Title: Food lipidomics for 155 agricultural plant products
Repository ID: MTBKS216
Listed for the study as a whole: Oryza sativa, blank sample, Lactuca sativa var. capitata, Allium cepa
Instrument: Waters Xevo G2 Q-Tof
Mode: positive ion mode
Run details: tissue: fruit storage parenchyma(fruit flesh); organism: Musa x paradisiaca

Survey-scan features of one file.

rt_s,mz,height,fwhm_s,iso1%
440,883.773,3.9e2,3,-
440,170.136,4.2e2,2,-
440,922.747,3.6e2,2,-
440,894.758,6.6e2,3,-
440,207.161,2.9e2,2,-
440,872.672,7.9e2,1,-
440,129.102,5.0e2,2,-
440,692.513,3.8e2,2,-
441,149.927,1.1e3,2,-
441,758.585,4.8e2,2,-
441,869.724,6.2e2,4,-
441,725.696,2.8e2,2,-
441,427.371,5.2e2,2,-
441,628.558,4.5e2,2,-
441,957.793,3.4e2,1,-
441,880.767,2.8e2,3,-
441,190.958,1.0e3,7,-
441,909.757,9.4e2,5,-
441,871.681,6.8e2,4,-
442,183.142,8.9e2,1,-
442,690.516,5.3e2,3,-
442,129.100,3.0e2,9,-
442,149.931,9.1e2,12,-
442,183.149,5.7e2,2,-
442,690.496,4.7e2,3,-
442,616.572,9.5e2,4,-
443,831.716,7.5e2,2,-
443,392.288,6.7e2,3,-
443,167.031,4.7e2,8,-
443,756.574,3.7e2,2,-
443,156.114,3.1e2,1,-
443,538.446,2.9e2,2,-
443,724.685,4.6e2,1,-
443,139.124,4.2e2,6,-
443,125.109,3.9e2,2,-
443,937.772,3.4e2,2,-
443,617.568,5.6e2,5,-
443,841.734,5.2e2,2,-
443,832.733,1.0e3,1,-
443,828.704,4.8e2,2,-
443,199.166,4.0e2,2,-
443,833.725,3.4e2,2,-
443,111.092,2.9e2,2,-
444,758.567,4.9e2,3,-
444,936.782,3.9e2,2,-
444,795.663,3.6e2,2,-
444,427.378,7.0e2,3,-
444,716.530,3.7e2,3,-
444,780.542,3.2e2,1,-
444,752.673,3.1e2,5,-
444,151.124,2.9e2,2,-
444,924.299,3.2e2,5,-
444,816.732,2.9e2,3,-
444,832.747,6.4e2,4,33
444,1023.862,3.4e2,5,-
444,338.345,3.1e2,4,-
445,151.119,5.0e2,2,-
445,169.133,8.5e2,7,-
445,907.745,6.8e2,5,-
446,1023.822,4.5e2,4,-
446,207.155,6.1e2,4,-
446,899.697,4.6e2,5,-
446,139.127,3.5e2,4,-
446,1010.847,3.3e2,2,-
446,966.788,2.9e2,2,-
446,169.119,2.9e2,3,-
446,908.797,2.8e2,4,-
447,963.780,8.3e2,3,60
447,758.585,7.0e2,3,-
447,950.781,3.3e2,4,-
447,1010.812,3.3e2,4,-
447,880.722,8.9e2,4,-
447,981.792,3.3e2,5,-
448,537.442,6.4e2,6,-
448,755.652,5.3e2,5,-
448,752.690,4.3e2,4,-
448,741.686,4.2e2,4,-
448,791.730,3.4e2,5,-
449,778.697,5.7e2,5,-
449,751.713,8.3e2,4,52
449,751.672,7.9e2,4,-
450,921.751,5.5e2,3,-
450,807.708,5.3e2,2,-
450,881.704,2.9e2,2,-
450,896.759,7.3e2,4,-
450,338.351,4.4e2,3,-
450,866.710,2.9e2,2,-
450,301.213,4.7e2,6,-
450,941.801,3.0e2,4,-
450,199.168,2.9e2,3,-
450,673.484,2.8e2,5,-
450,857.714,6.7e2,5,-
450,279.160,4.5e2,2,-
450,409.372,3.8e2,1,-
451,190.959,9.8e2,2,-
451,427.375,6.1e2,4,-
451,758.558,3.8e2,8,-
451,692.523,3.2e2,2,-
451,782.685,3.0e2,4,-
451,279.090,2.9e2,4,-
451,392.291,6.5e2,3,-
451,207.157,5.1e2,2,-
451,139.123,3.8e2,10,-
451,688.480,3.6e2,2,-
451,125.108,2.7e2,5,-
452,817.706,1.0e3,4,28
452,844.750,5.4e2,2,-
452,809.731,3.2e2,3,-
452,766.696,1.0e3,5,-
452,881.743,5.7e2,4,-
452,921.764,5.2e2,4,-
452,338.344,4.3e2,8,-
452,760.584,3.0e2,3,-
452,866.722,3.0e2,3,66
452,821.663,2.8e2,2,-
453,848.684,7.8e2,2,-
453,155.118,3.7e2,3,-
453,808.723,3.4e2,4,-
453,149.023,9.6e2,33,-
453,856.740,8.3e2,6,-
453,917.807,4.6e2,4,-
453,972.831,4.5e2,5,-
453,790.704,4.5e2,2,-
453,959.808,4.0e2,5,81
454,767.668,6.6e2,4,-
454,958.831,4.6e2,5,-
454,207.165,4.2e2,9,-
454,960.801,4.0e2,4,-
454,756.550,3.6e2,4,-
454,198.153,3.2e2,2,-
454,863.650,3.1e2,3,-
454,302.220,3.0e2,3,-
455,673.617,7.4e2,4,-
455,857.746,6.1e2,3,-
455,898.762,4.9e2,3,-
456,871.760,8.3e2,3,-
456,700.631,6.8e2,4,56
456,767.701,5.1e2,4,-
456,279.094,2.9e2,2,-
456,700.619,5.3e2,5,-
456,128.108,4.8e2,4,-
456,644.600,4.3e2,4,65
456,924.760,3.3e2,3,-
456,427.379,5.1e2,4,-
456,885.759,4.9e2,3,-
456,537.457,4.7e2,2,-
456,659.624,4.3e2,3,-
456,746.685,3.3e2,4,-
457,658.610,9.8e2,4,-
457,392.290,8.0e2,3,-
457,701.621,6.3e2,3,-
457,754.695,6.0e2,8,-
457,673.639,5.8e2,3,-
457,896.751,5.6e2,1,-
457,654.630,3.5e2,3,-
457,190.961,5.9e2,4,-
457,171.147,4.9e2,10,-
457,688.496,4.4e2,3,-
458,758.568,6.0e2,8,-
458,199.171,5.5e2,6,-
458,167.036,4.4e2,4,-
458,183.150,3.6e2,4,-
459,690.505,8.0e2,7,-
459,948.775,2.9e2,8,-
460,999.840,9.6e2,8,37
460,940.786,9.3e2,6,-
460,129.102,4.4e2,8,-
460,756.567,3.8e2,7,-
460,908.794,3.1e2,4,-
461,872.763,9.6e2,5,-
461,890.655,8.7e2,7,-
461,537.437,8.5e2,6,-
461,913.793,6.7e2,7,-
461,793.704,6.7e2,9,-
461,1054.291,4.8e2,6,-
461,959.600,3.4e2,6,-
461,714.520,2.8e2,6,-
462,952.780,6.4e2,13,-
462,891.676,5.6e2,6,-
462,956.794,5.3e2,6,93
462,155.115,2.8e2,7,-
462,951.816,2.8e2,6,61
463,898.783,1.0e3,8,-
463,915.683,7.1e2,8,-
463,171.153,5.2e2,16,-
463,851.721,4.0e2,8,-
463,996.835,3.8e2,3,-
463,199.173,3.3e2,6,-
463,765.714,3.1e2,7,66
464,965.802,8.8e2,6,-
464,964.796,7.7e2,7,-
464,1011.836,7.6e2,5,-
464,916.697,5.5e2,6,-
465,780.711,9.3e2,9,-
465,830.726,7.9e2,10,-
465,964.803,7.3e2,6,-
465,427.382,4.9e2,7,-
465,968.793,3.7e2,5,-
465,657.596,6.6e2,6,-
465,768.698,6.4e2,5,-
465,1011.804,3.0e2,10,-
465,752.694,3.0e2,6,-
466,858.744,5.2e2,12,-
466,781.702,4.4e2,6,-
466,167.034,4.1e2,6,-
466,575.517,2.9e2,4,-
467,996.332,1.0e3,5,-
467,995.335,1.0e3,4,-
467,656.594,9.7e2,7,-
467,690.479,3.9e2,8,-
467,997.316,3.2e2,6,104
467,338.345,2.9e2,6,-
468,908.761,9.7e2,5,-
468,994.338,9.2e2,5,-
468,860.770,8.6e2,7,-
468,885.669,7.8e2,6,-
468,129.103,4.8e2,6,-
468,301.214,3.6e2,6,-
468,996.813,7.2e2,6,46
468,171.147,5.9e2,4,-
468,392.289,5.7e2,6,-
468,821.746,3.4e2,7,-
469,860.748,7.8e2,6,-
469,806.688,7.4e2,5,-
469,690.502,6.2e2,7,-
470,865.684,7.5e2,5,-
470,970.618,5.8e2,5,-
470,858.779,5.0e2,7,-
470,851.715,3.1e2,5,-
471,859.756,8.8e2,8,-
471,794.738,4.8e2,4,-
471,758.556,4.3e2,3,-
471,920.787,3.6e2,5,-
471,111.093,3.4e2,5,-
471,808.712,3.4e2,5,-
471,807.726,4.6e2,7,-
471,974.821,4.2e2,6,-
471,974.864,3.6e2,5,-
472,856.524,5.2e2,7,-
472,858.547,4.7e2,6,-
472,858.509,4.2e2,5,-
472,848.740,3.7e2,2,-
472,768.670,9.6e2,5,-
472,915.787,9.5e2,6,-
473,673.467,6.7e2,4,-
473,167.034,3.7e2,4,-
473,894.732,2.8e2,5,-
474,883.760,8.8e2,4,-
474,111.088,6.0e2,2,-
474,806.702,4.4e2,4,81
474,960.796,3.2e2,4,-
474,716.531,3.2e2,7,-
474,536.442,3.1e2,4,-
474,171.149,5.4e2,3,-
474,128.109,3.7e2,8,-
475,690.512,5.1e2,3,-
475,946.783,4.4e2,3,-
475,125.108,4.1e2,5,-
475,756.556,3.8e2,12,-
476,944.794,1.0e3,8,-
476,959.826,5.4e2,5,-
476,171.127,5.0e2,9,-
476,871.599,5.0e2,5,-
476,928.772,4.2e2,5,-
476,1002.853,3.7e2,3,-
476,155.116,3.3e2,13,-
476,142.124,3.2e2,19,-
476,758.576,3.0e2,6,-
476,1000.861,1.1e3,10,-
476,871.640,9.8e2,4,-
476,795.721,9.2e2,9,-
476,778.735,6.2e2,7,-
476,139.123,4.2e2,9,-
476,575.510,3.4e2,5,-
477,927.807,1.1e3,8,-
477,972.829,7.0e2,6,-
477,945.822,6.0e2,8,-
477,954.802,4.1e2,7,79
477,409.384,3.4e2,5,-
477,782.734,3.4e2,5,-
477,954.836,3.2e2,7,-
477,877.760,3.0e2,7,-
478,966.815,1.0e3,10,-
478,944.832,9.5e2,8,-
478,190.958,8.2e2,14,-
478,207.163,6.8e2,6,-
478,844.724,4.2e2,6,-
478,894.757,4.0e2,7,-
480,169.134,8.3e2,13,-
480,949.793,5.8e2,7,63
480,924.829,5.6e2,8,-
480,575.504,4.1e2,9,-
480,796.737,3.5e2,10,-
480,199.170,3.9e2,7,-
480,796.716,3.1e2,13,-
481,967.817,5.5e2,11,-
481,860.791,3.6e2,5,-
481,868.730,3.0e2,8,-
483,902.743,8.0e2,6,-
483,970.831,6.2e2,4,-
483,128.110,5.1e2,4,-
483,427.378,7.2e2,13,-
484,823.746,5.2e2,4,57
484,1027.844,5.1e2,6,-
484,687.651,4.4e2,5,-
484,209.084,4.2e2,4,-
484,111.093,3.9e2,3,-
484,183.151,3.7e2,6,-
484,826.711,3.1e2,5,-
484,301.215,6.5e2,3,-
484,686.637,5.8e2,6,-
484,1131.298,5.1e2,3,17
484,862.741,4.7e2,3,-
484,151.124,4.1e2,9,-
484,672.624,3.8e2,6,-
484,768.731,3.6e2,7,-
484,911.763,3.6e2,5,-
484,1128.327,3.5e2,5,91
484,891.798,3.4e2,5,-
484,155.120,3.2e2,5,-
485,427.386,5.0e2,8,-
485,774.695,3.3e2,4,-
485,835.765,3.1e2,6,-
485,392.300,2.9e2,3,-
486,901.737,8.8e2,4,-
486,279.162,4.7e2,10,-
486,849.778,4.6e2,5,-
486,714.514,3.4e2,4,-
486,169.138,5.4e2,4,-
486,925.803,4.9e2,10,-
486,918.712,4.0e2,5,-
486,936.807,3.7e2,5,-
487,682.656,9.4e2,4,-
487,190.960,6.8e2,15,-
488,1068.357,7.5e2,6,-
489,808.745,9.9e2,10,69
489,251.191,3.0e2,3,-
490,884.776,8.8e2,8,-
490,809.735,6.9e2,11,-
490,1070.356,4.8e2,5,-
490,921.801,4.7e2,7,-
490,976.870,9.8e2,8,-
490,868.685,8.3e2,7,-
490,903.816,7.4e2,7,-
491,829.728,6.8e2,4,-
491,868.712,4.3e2,5,-
491,934.813,4.0e2,6,-
492,977.858,8.4e2,7,-
492,870.711,3.9e2,8,-
492,891.782,3.7e2,7,-
492,692.541,3.1e2,5,-
493,853.727,7.9e2,6,32
493,948.825,4.8e2,7,-
494,928.837,8.8e2,5,-
494,960.823,8.0e2,8,32
494,946.799,6.8e2,9,-
494,944.858,4.1e2,8,-
494,688.484,4.0e2,13,-
494,575.504,2.9e2,6,-
495,894.723,8.0e2,3,-
495,1003.866,6.3e2,7,-
495,946.812,4.5e2,9,-
495,957.832,3.8e2,7,-
496,690.494,8.3e2,6,-
496,190.954,5.6e2,8,-
496,927.793,4.7e2,4,-
496,952.812,2.8e2,4,-
497,167.030,4.2e2,7,-
497,207.164,3.7e2,9,-
498,188.961,7.0e2,10,-
498,1015.882,5.6e2,8,-
498,955.802,4.2e2,8,-
498,879.761,3.9e2,9,-
499,171.152,7.2e2,4,-
499,838.773,6.3e2,9,-
499,1015.860,3.2e2,6,-
500,1028.880,5.8e2,9,-
500,838.794,4.4e2,4,-
501,912.807,6.9e2,5,-
501,954.797,4.0e2,4,-
501,155.112,3.7e2,5,-
501,836.763,4.0e2,2,-
501,878.789,3.7e2,6,79
501,969.826,3.7e2,5,-
502,1029.875,5.3e2,4,-
502,1028.898,3.2e2,4,-
502,301.216,4.6e2,16,-
502,919.699,3.5e2,8,-
502,1000.849,3.3e2,3,-
502,309.228,3.0e2,3,-
502,786.713,2.9e2,3,67
503,128.109,5.9e2,10,-
503,927.844,4.6e2,6,-
503,865.774,4.4e2,3,-
503,927.792,3.9e2,3,-
503,670.651,8.7e2,2,59
503,1014.888,5.8e2,5,-
503,759.518,3.3e2,4,-
503,219.179,3.0e2,4,-
503,896.781,3.0e2,6,-
